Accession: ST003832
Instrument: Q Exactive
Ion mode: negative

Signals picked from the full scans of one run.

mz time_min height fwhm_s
335.063 7.30 8.0e4 12
287.041 7.30 7.3e4 25
347.043 7.30 6.9e4 7
145.009 7.30 5.5e4 18
245.078 7.30 5.0e4 18
350.079 7.30 4.2e4 16
504.081 7.32 5.0e4 15
348.039 7.32 4.9e4 15
203.020 7.32 4.6e5 19
130.999 7.32 3.5e5 22
304.068 7.32 2.9e5 16
288.976 7.32 1.8e5 13
537.073 7.32 1.7e5 18
273.026 7.32 9.0e4 18
273.073 7.32 8.5e4 12
132.030 7.32 8.1e4 19
823.107 7.32 6.4e4 13
366.074 7.32 5.2e4 10
536.107 7.32 4.9e4 16
345.047 7.34 1.2e5 18
114.020 7.35 3.8e5 21
88.004 7.35 3.0e5 19
221.067 7.35 2.4e5 16
155.002 7.35 2.2e5 93
319.032 7.35 2.1e5 54
151.061 7.35 1.8e5 16
395.084 7.35 1.7e5 20
275.041 7.35 1.6e5 20
116.007 7.35 1.6e5 16
127.040 7.35 6.6e4 51
149.009 7.35 6.0e4 15
555.086 7.35 4.6e4 15
144.968 7.35 4.5e4 9
322.068 7.35 4.4e4 4
117.008 7.35 4.4e4 7
396.069 7.37 9.7e4 25
379.034 7.37 2.7e5 18
176.020 7.37 1.9e5 30
374.055 7.37 1.7e5 13
351.075 7.37 1.5e5 20
